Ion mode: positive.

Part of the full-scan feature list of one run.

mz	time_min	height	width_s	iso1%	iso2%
397.178	13.95	4.4e1	4	-	-
755.460	13.96	6.5e1	8	-	-
140.992	13.96	5.7e1	4	-	-
785.482	13.96	5.3e1	4	-	-
641.444	13.96	4.9e1	5	-	-
446.211	13.96	4.2e1	10	-	-
725.464	13.97	6.1e1	8	-	-
688.299	13.97	6.1e1	7	-	-
557.380	13.98	1.2e2	11	-	-
693.414	13.98	9.3e1	10	55	-
689.293	13.98	8.3e1	11	-	-
843.470	13.98	7.2e1	5	-	-
665.412	13.98	6.4e1	3	-	-
576.401	13.98	5.3e1	7	-	-
828.508	13.98	4.2e1	4	-	-
532.369	13.99	1.1e2	6	-	-
575.393	13.99	8.5e1	14	-	-
657.466	13.99	8.0e1	12	-	-
705.287	13.99	6.9e1	4	-	-
149.021	13.99	6.5e1	8	-	-
707.466	13.99	6.4e1	8	46	-
621.279	13.99	5.9e1	4	-	-
497.309	13.99	5.8e1	6	-	-
355.283	13.99	4.4e1	4	-	-
754.475	14.00	9.6e1	9	-	-
672.433	14.00	7.8e1	9	-	-
877.506	14.00	7.5e1	7	-	-
881.439	14.00	7.0e1	7	-	-
669.281	14.00	6.7e1	8	-	-
641.433	14.00	5.6e1	2	-	-
646.417	14.00	4.2e1	5	-	-
602.426	14.00	3.9e1	5	-	-
744.484	14.00	1.0e2	5	-	-
964.538	14.00	7.5e1	6	-	-
645.405	14.00	7.1e1	4	-	-
635.407	14.00	6.4e1	5	-	-
793.471	14.00	6.0e1	3	-	-
572.474	14.00	5.9e1	10	-	-
317.205	14.00	5.6e1	5	-	-
773.418	14.00	5.5e1	6	-	-
763.485	14.00	5.3e1	8	-	-
543.368	14.00	5.3e1	13	-	-
713.460	14.00	5.2e1	7	-	-
815.950	14.00	5.1e1	7	-	-
781.549	14.00	4.8e1	5	-	-
784.487	14.00	4.5e1	5	-	-
502.351	14.00	4.5e1	5	-	-
979.486	14.00	4.3e1	6	-	-
629.448	14.00	4.2e1	2	-	-
489.358	14.01	1.1e2	8	-	-
958.574	14.01	9.1e1	13	52	-
738.483	14.01	8.7e1	4	-	-
529.374	14.01	7.5e1	2	-	-
710.453	14.01	7.5e1	16	-	-
823.448	14.01	7.1e1	5	-	-
732.399	14.01	5.6e1	5	-	-
658.481	14.01	5.2e1	7	-	-
741.469	14.01	5.1e1	5	-	-
613.481	14.01	4.4e1	3	-	-
533.370	14.01	4.1e1	7	-	-
768.479	14.01	3.9e1	3	-	-
716.405	14.02	1.1e2	7	59	-
731.383	14.02	8.7e1	8	-	-
673.292	14.02	8.7e1	9	-	-
490.220	14.02	6.5e1	15	51	-
280.244	14.02	6.1e1	6	-	-
335.262	14.02	5.3e1	5	-	-
721.303	14.02	5.2e1	7	-	-
986.587	14.02	5.0e1	4	-	-
694.438	14.02	4.8e1	3	-	-
445.191	14.02	4.1e1	10	-	-
872.546	14.02	3.9e1	5	-	-
643.457	14.03	6.5e1	4	-	-
393.271	14.03	4.5e1	5	-	-
726.456	14.03	3.9e1	4	73	-
752.486	14.04	1.1e2	4	-	-
703.302	14.04	8.3e1	4	-	-
625.442	14.04	7.5e1	22	-	-
243.881	14.04	6.3e1	9	-	-
959.570	14.04	6.1e1	11	-	-
823.948	14.04	5.8e1	4	-	-
499.232	14.04	5.2e1	13	-	-
898.596	14.04	5.2e1	9	-	-
739.490	14.04	4.9e1	11	-	-
686.292	14.04	4.5e1	8	-	-
785.345	14.04	4.1e1	3	-	-
688.287	14.04	4.0e1	4	-	-
780.547	14.05	1.3e2	12	-	-
752.494	14.05	1.0e2	29	-	-
861.493	14.05	5.9e1	3	-	-
951.563	14.05	5.8e1	5	48	-
623.278	14.05	5.5e1	13	-	-
584.438	14.05	6.6e1	5	-	-
444.191	14.05	5.9e1	16	59	-
140.992	14.05	5.1e1	4	-	-
491.221	14.05	4.2e1	4	-	-
906.509	14.05	3.8e1	4	-	-
713.451	14.05	3.8e1	4	-	-
775.423	14.06	7.1e1	4	-	-
898.581	14.06	6.5e1	7	-	-
856.537	14.06	6.3e1	14	-	-
426.197	14.06	4.8e1	13	-	-
443.317	14.06	4.6e1	3	-	-
782.504	14.06	4.4e1	4	-	-
349.231	14.06	4.1e1	8	-	-
704.294	14.06	4.0e1	4	-	-
760.468	14.07	1.2e2	16	-	-
895.544	14.07	8.8e1	11	-	-
787.487	14.07	8.4e1	15	-	-
823.940	14.07	8.1e1	9	-	-
697.314	14.07	7.3e1	11	48	-
417.191	14.07	5.3e1	3	-	-
808.429	14.07	5.2e1	6	-	-
555.371	14.07	5.0e1	13	-	-
369.138	14.07	5.0e1	12	-	-
373.186	14.07	3.9e1	10	-	-
870.555	14.08	1.4e2	13	58	-
489.353	14.08	1.1e2	22	33	-
651.406	14.08	8.4e1	15	-	-
853.436	14.08	7.3e1	6	-	-
665.403	14.08	6.5e1	6	-	-
832.461	14.08	4.8e1	4	-	-
650.420	14.08	4.4e1	2	-	-
1004.592	14.08	4.1e1	8	-	-
606.366	14.09	1.1e2	11	-	-
884.572	14.09	7.6e1	12	-	-
737.333	14.09	7.4e1	17	-	-
824.431	14.09	7.0e1	9	80	-
918.986	14.09	6.8e1	17	101	-
844.414	14.09	5.1e1	3	-	-
827.525	14.10	1.2e2	7	49	-
791.414	14.10	9.3e1	4	-	-
799.463	14.10	9.2e1	8	80	-
816.943	14.10	8.3e1	14	-	-
670.294	14.10	7.9e1	7	-	-
741.438	14.10	7.4e1	4	-	-
177.054	14.10	7.4e1	154	-	-
280.239	14.10	5.9e1	5	-	-
503.355	14.10	5.8e1	10	-	-
873.447	14.10	5.8e1	6	-	-
773.480	14.10	5.6e1	10	-	-
735.403	14.10	5.2e1	5	-	-
987.617	14.10	4.7e1	4	-	-
860.503	14.10	4.6e1	4	-	-
770.448	14.10	4.5e1	3	-	-
834.447	14.11	1.6e2	23	-	-
803.486	14.11	1.5e2	5	-	-
879.559	14.11	9.4e1	7	-	-
836.454	14.11	8.6e1	5	-	-
785.490	14.11	7.8e1	13	-	-
863.497	14.11	5.4e1	6	-	-
417.195	14.11	5.0e1	7	-	-
699.298	14.11	4.5e1	5	-	-
117.961	14.11	4.4e1	12	-	-
479.327	14.11	4.1e1	5	-	-
685.279	14.11	3.9e1	6	-	-
687.291	14.11	1.0e2	4	44	-
918.479	14.11	8.1e1	15	85	-
672.291	14.11	7.7e1	5	-	-
658.290	14.11	6.7e1	10	-	-
712.450	14.11	6.3e1	16	-	-
736.482	14.11	5.1e1	4	-	-
705.289	14.11	4.8e1	8	-	-
704.305	14.11	4.1e1	5	-	-
816.450	14.12	1.4e2	8	-	-
745.474	14.12	8.9e1	13	-	-
595.468	14.12	7.0e1	13	-	-
419.700	14.12	5.8e1	17	-	-
845.447	14.12	5.7e1	8	-	-
517.352	14.12	4.9e1	9	-	-
852.418	14.12	4.1e1	7	-	-
1002.598	14.13	1.5e2	11	-	-
609.451	14.13	1.3e2	20	47	-
910.487	14.13	1.0e2	18	-	-
651.415	14.13	8.9e1	12	-	-
665.411	14.13	8.3e1	6	50	-
707.462	14.13	7.7e1	8	-	-
725.461	14.13	7.0e1	16	-	-
902.478	14.13	6.5e1	6	-	-
806.498	14.13	4.9e1	8	-	-
854.424	14.13	4.2e1	4	-	-
881.426	14.14	1.2e2	13	55	-
650.414	14.14	8.7e1	16	-	-
858.523	14.14	7.5e1	19	-	-
805.512	14.14	6.4e1	3	-	-
391.278	14.14	5.6e1	20	-	-
863.477	14.14	5.4e1	10	-	-
838.438	14.14	5.1e1	7	-	-
139.987	14.14	4.8e1	16	-	-
997.354	14.14	4.3e1	10	-	-
732.568	14.14	4.2e1	6	-	-
815.944	14.15	1.1e2	12	-	-
992.563	14.15	1.1e2	20	-	-
619.418	14.15	9.6e1	5	-	-
798.523	14.15	9.3e1	6	-	-
1025.498	14.15	7.3e1	9	-	-
365.246	14.15	6.1e1	5	-	-
844.432	14.15	5.3e1	3	-	-
181.122	14.15	4.8e1	16	-	-
685.289	14.15	4.3e1	12	-	-
